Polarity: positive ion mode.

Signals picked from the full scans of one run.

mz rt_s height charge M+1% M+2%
141.017 115 9.1e0 - - -
115.969 116 1.2e1 - - -
112.961 116 1.0e1 - - -
169.013 117 2.8e1 - - -
269.785 120 1.1e1 - - -
111.022 120 1.8e1 - - -
141.959 121 4.8e1 - - -
145.928 121 1.4e1 - - -
112.952 121 1.0e1 - - -
116.072 122 2.1e1 - - -
193.127 122 1.0e1 - - -
116.067 123 1.8e1 - - -
130.050 125 6.1e0 - - -
260.161 126 1.6e1 - - -
150.062 127 7.4e0 - - -
153.014 127 2.0e1 - - -
112.020 127 7.1e0 - - -
171.030 128 3.5e1 - - -
129.039 128 6.1e0 - - -
136.063 129 1.2e1 - - -
114.970 130 1.6e1 - - -
478.111 130 2.1e1 - - -
145.933 130 1.9e1 - - -
166.086 130 1.0e1 - - -
338.066 130 7.1e0 - - -
112.959 131 1.5e1 - - -
478.097 131 1.4e1 - - -
114.058 131 1.2e1 - - -
481.101 132 3.6e1 - - -
127.037 132 7.1e0 - - -
133.060 132 6.1e0 - - -
100.510 132 8.1e0 - - -
136.066 132 6.1e0 - - -
129.953 133 6.7e0 - - -
111.021 133 2.0e1 - - -
130.007 133 1.0e1 - - -
143.958 134 1.7e1 - - -
117.934 134 1.0e1 - - -
268.108 135 2.2e1 - - -
115.971 135 1.2e1 - - -
145.047 135 1.1e1 - - -
139.018 135 9.1e0 - - -
188.082 136 9.1e0 - - -
203.138 136 4.7e1 - - -
296.129 136 1.6e1 - - -
114.974 136 1.4e1 - - -
142.965 136 8.5e0 - - -
258.889 136 7.1e0 - - -
160.077 137 4.8e1 - - -
145.935 137 1.4e1 - - -
182.965 137 8.5e0 - - -
186.958 138 3.1e1 - - -
166.084 139 1.5e1 - - -
112.955 139 1.3e1 - - -
143.962 140 1.3e1 - - -
111.019 141 2.7e1 - - -
158.003 141 2.3e1 - - -
143.038 142 7.2e0 - - -
202.954 142 7.1e0 - - -
179.046 143 2.2e1 - - -
275.110 143 9.8e0 - - -
186.956 143 3.3e1 - - -
166.087 143 1.3e1 - - -
156.966 144 1.1e1 - - -
120.083 145 1.4e1 - - -
130.006 146 1.3e1 - - -
112.955 146 1.1e1 - - -
110.017 147 1.2e1 - - -
138.055 148 2.5e1 - - -
100.512 148 8.1e0 - - -
375.178 149 7.1e0 - - -
102.014 149 1.4e1 - - -
159.965 150 9.1e0 - - -
111.020 150 2.8e1 - - -
115.967 150 1.3e1 - - -
116.073 151 1.4e1 - - -
185.994 151 9.1e0 - - -
191.973 151 9.1e0 - - -
233.982 151 1.2e1 - - -
459.207 151 9.1e0 - - -
241.878 151 8.1e0 - - -
279.100 152 1.9e1 - - -
127.037 152 6.7e0 - - -
307.074 152 6.1e0 - - -
131.049 153 4.6e1 - - -
452.169 154 3.0e1 1 43 -
100.511 154 7.1e0 - - -
115.965 154 1.1e1 - - -
338.096 155 4.4e1 - - -
100.506 155 1.0e1 - - -
745.377 155 9.1e0 - - -
102.090 155 8.7e0 - - -
117.933 155 8.4e0 - - -
111.987 156 1.1e1 - - -
338.107 157 5.1e1 - - -
169.971 157 7.1e0 - - -
117.958 157 6.9e0 - - -
186.959 158 3.0e1 - - -
139.021 158 1.1e1 - - -
169.052 159 1.6e1 - - -
